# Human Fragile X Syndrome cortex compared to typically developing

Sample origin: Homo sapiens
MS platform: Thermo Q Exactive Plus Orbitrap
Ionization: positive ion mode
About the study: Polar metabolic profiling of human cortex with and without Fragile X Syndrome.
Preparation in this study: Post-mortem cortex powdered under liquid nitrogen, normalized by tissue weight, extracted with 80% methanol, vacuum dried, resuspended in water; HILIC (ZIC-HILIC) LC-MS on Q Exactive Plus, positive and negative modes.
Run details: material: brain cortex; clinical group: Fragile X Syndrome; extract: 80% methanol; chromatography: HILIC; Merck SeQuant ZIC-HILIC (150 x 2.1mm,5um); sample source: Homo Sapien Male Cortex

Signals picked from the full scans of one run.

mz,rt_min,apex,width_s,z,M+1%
265.085,7.52,1.1e5,23,-,-
114.055,7.52,7.9e4,17,-,-
169.058,7.52,7.7e4,15,-,-
220.064,7.52,7.4e4,17,-,-
161.096,7.52,5.3e4,19,-,-
72.045,7.52,4.8e4,9,-,-
259.092,7.54,1.7e5,16,-,-
205.057,7.54,9.1e4,13,-,-
748.674,7.54,8.8e4,12,-,-
284.961,7.54,5.8e4,19,-,-
179.049,7.54,4.4e4,10,-,-
180.175,7.57,4.4e5,42,1,15
277.089,7.57,2.9e5,19,-,-
690.124,7.57,1.8e5,14,-,-
147.076,7.57,1.8e5,23,-,-
212.105,7.57,8.9e4,9,-,-
389.104,7.57,8.1e4,15,-,-
187.108,7.57,7.3e4,25,-,-
286.176,7.57,6.6e4,14,-,-
429.208,7.57,6.5e4,10,-,-
118.091,7.57,6.3e4,13,-,-
393.117,7.57,5.3e4,6,-,-
175.131,7.57,5.1e4,9,-,-
124.041,7.57,4.9e4,13,-,-
146.165,7.59,6.2e5,84,-,-
122.027,7.59,6.1e5,19,-,-
322.106,7.59,3.9e5,19,1,13
406.132,7.59,3.9e5,19,1,17
234.108,7.59,2.9e5,27,-,-
248.113,7.59,2.3e5,16,-,-
256.090,7.59,1.7e5,16,-,-
422.106,7.59,1.2e5,20,-,-
276.051,7.59,1.1e5,13,-,-
271.143,7.59,1.0e5,62,-,-
76.022,7.59,9.5e4,13,-,-
297.117,7.59,7.4e4,13,-,-
218.973,7.59,6.5e4,12,-,-
293.063,7.59,6.2e4,10,-,-
142.159,7.59,5.3e4,17,-,-
255.145,7.61,5.2e5,30,-,-
351.158,7.61,3.5e5,16,-,-
275.135,7.61,3.2e5,22,-,-
236.113,7.61,2.4e5,22,-,-
221.042,7.61,2.2e5,14,-,-
237.134,7.61,1.4e5,13,-,-
130.050,7.61,1.4e5,53,-,-
308.091,7.61,7.9e4,28,-,-
236.073,7.61,6.2e4,19,-,-
218.048,7.61,5.2e4,10,-,-
254.069,7.64,5.0e5,16,-,-
263.074,7.64,2.9e5,16,-,-
163.071,7.64,1.5e5,19,-,-
246.082,7.64,1.1e5,10,-,-
257.124,7.64,8.0e4,17,-,-
185.053,7.64,7.8e4,15,-,-
281.062,7.64,7.1e4,7,-,-
192.087,7.66,3.0e5,16,-,-
112.112,7.66,2.7e5,98,-,-
230.113,7.66,2.3e5,22,-,-
309.042,7.66,1.8e5,12,-,-
212.064,7.66,1.6e5,14,-,-
190.082,7.66,1.5e5,13,-,-
213.084,7.66,1.4e5,16,-,-
186.087,7.66,1.0e5,16,-,-
187.071,7.66,9.6e4,26,-,-
373.321,7.66,7.9e4,42,-,-
362.101,7.69,4.7e5,20,-,-
314.084,7.69,4.3e5,16,-,-
230.186,7.69,2.6e5,17,-,-
222.043,7.69,1.2e5,6,-,-
219.098,7.69,1.1e5,25,-,-
231.097,7.69,1.1e5,23,-,-
395.132,7.69,1.0e5,7,-,-
160.043,7.69,1.0e5,35,-,-
332.117,7.69,9.6e4,13,-,-
213.094,7.69,8.7e4,48,-,-
338.182,7.69,8.1e4,9,-,-
251.039,7.69,8.0e4,10,-,-
129.055,7.71,5.5e5,20,-,-
416.373,7.71,4.1e5,137,1,30
147.065,7.71,3.3e5,17,-,-
165.076,7.71,3.1e5,16,-,-
210.097,7.71,2.8e5,16,-,-
111.044,7.71,2.8e5,19,-,-
128.071,7.71,2.3e5,14,-,-
163.112,7.71,2.2e5,59,-,-
228.108,7.71,1.9e5,14,-,-
337.160,7.71,1.9e5,9,-,-
83.050,7.71,1.9e5,16,-,-
214.071,7.71,1.8e5,12,-,-
304.086,7.71,1.6e5,14,-,-
212.105,7.71,9.0e4,7,-,-
107.086,7.71,8.8e4,45,-,-
213.160,7.71,7.4e4,48,-,-
260.171,7.73,5.3e5,19,-,-
174.076,7.73,5.1e5,14,-,-
312.116,7.73,3.9e5,22,-,-
349.118,7.73,2.1e5,16,-,-
470.157,7.73,1.2e5,6,-,-
129.139,7.76,3.8e5,69,-,-
